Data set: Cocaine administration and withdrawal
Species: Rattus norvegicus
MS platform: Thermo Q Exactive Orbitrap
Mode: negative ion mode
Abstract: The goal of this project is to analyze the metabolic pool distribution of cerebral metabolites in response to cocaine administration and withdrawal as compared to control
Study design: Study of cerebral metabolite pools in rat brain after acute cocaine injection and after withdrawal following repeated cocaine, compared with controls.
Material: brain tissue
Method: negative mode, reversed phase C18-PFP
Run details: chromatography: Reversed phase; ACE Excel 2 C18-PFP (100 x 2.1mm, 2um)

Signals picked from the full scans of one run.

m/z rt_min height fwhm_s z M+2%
872.5 4.23 8.5e3 4 1 -
356.7 4.23 5.5e3 6 - -
297.2 4.23 5.1e3 4 - -
871.8 4.23 3.0e4 2 - -
206.9 4.24 6.4e3 3 1 -
224.2 4.24 5.3e3 3 - -
414.4 4.25 3.4e4 3 1 12
434.2 4.25 6.4e3 2 - -
436.3 4.25 5.5e3 3 - -
602.9 4.26 2.4e4 4 - -
413.3 4.26 6.8e3 4 - -
281.2 4.27 1.9e4 4 1 -
431.3 4.27 9.6e3 2 - -
357.3 4.28 7.1e3 4 - -
274.3 4.30 7.7e3 1 - -
923.7 4.30 7.2e3 3 - -
549.4 4.31 3.5e4 2 1 9
347.3 4.31 7.3e3 2 - -
571.4 4.31 6.3e3 1 - -
471.4 4.31 9.8e3 2 - -
484.3 4.31 5.6e3 3 - -
299.2 4.32 1.0e4 2 - -
487.2 4.33 1.4e4 2 1 -
314.1 4.33 9.4e3 2 - -
404.2 4.33 8.0e3 2 1 -
914.2 4.33 6.5e3 4 1 -
313.2 4.33 6.2e3 2 - -
509.3 4.33 5.9e3 3 1 -
397.3 4.34 7.2e3 3 - -
415.4 4.34 6.5e3 2 - -
467.2 4.34 6.5e3 3 - -
423.3 4.34 2.4e4 3 1 -
410.3 4.34 1.9e4 4 1 -
414.3 4.34 1.3e4 3 - -
445.3 4.34 7.8e3 4 1 -
477.3 4.34 6.0e3 3 1 -
211.2 4.34 6.0e3 4 - -
655.3 4.36 2.0e4 4 - -
744.9 4.36 1.8e4 2 - -
351.2 4.36 1.2e4 3 - -
252.1 4.36 9.4e3 4 - -
227.2 4.36 8.3e3 6 - -
342.1 4.36 6.3e3 4 - -
250.3 4.36 5.8e3 3 - -
226.2 4.37 1.5e4 2 - -
242.1 4.37 1.3e4 2 - -
329.2 4.38 5.3e3 3 - -
229.1 4.38 2.3e4 2 1 -
206.1 4.38 8.9e3 2 - -
391.0 4.39 1.3e4 3 1 -
496.4 4.39 6.7e3 2 1 -
307.2 4.40 2.9e4 2 1 -
413.2 4.40 1.3e4 2 - -
331.2 4.41 3.4e4 2 1 -
297.2 4.42 1.1e4 2 1 -
346.1 4.42 9.6e3 2 1 -
350.2 4.42 7.8e3 2 - -
955.6 4.43 1.5e4 3 - -
954.9 4.43 6.8e3 2 - -
311.2 4.43 6.4e3 3 - -
188.1 4.44 2.3e4 2 - -
189.1 4.44 1.0e4 2 - -
971.0 4.44 9.6e3 4 - -
187.1 4.45 3.3e4 2 - -
808.9 4.45 9.4e3 3 1 18
493.3 4.46 3.5e4 2 1 -
235.2 4.46 2.4e4 2 - -
304.2 4.46 1.2e4 2 1 -
466.3 4.46 1.0e4 4 - -
970.7 4.46 1.0e4 3 - -
154.1 4.46 5.9e3 2 - -
559.0 4.46 5.7e3 2 1 -
985.9 4.46 7.4e3 3 - -
239.1 4.46 6.5e3 3 - -
338.3 4.47 6.0e3 2 - -
943.9 4.49 1.6e4 4 - -
356.7 4.49 6.7e3 3 - -
954.8 4.50 1.0e4 3 - -
943.7 4.50 1.3e4 3 1 19
955.5 4.50 1.1e4 2 - -
805.4 4.50 7.7e3 3 1 -
795.4 4.50 5.6e3 2 - -
528.3 4.51 1.5e4 2 - -
621.1 4.51 1.0e4 2 - -
550.3 4.51 8.9e3 2 1 -
704.7 4.51 7.9e3 3 - -
987.4 4.51 6.6e3 2 1 -
965.4 4.51 6.2e3 3 - -
578.3 4.51 5.8e3 2 1 -
908.2 4.51 5.4e3 2 1 -
599.0 4.52 1.3e4 3 1 26
263.7 4.52 1.0e4 2 - -
529.3 4.52 8.5e3 2 1 -
446.3 4.52 5.3e3 7 - -
166.2 4.53 2.8e4 2 - -
424.3 4.53 1.8e4 2 - -
392.3 4.53 7.0e3 4 - -
355.2 4.54 2.3e4 2 - -
356.3 4.54 9.2e3 3 - -
367.2 4.54 8.3e3 3 - -
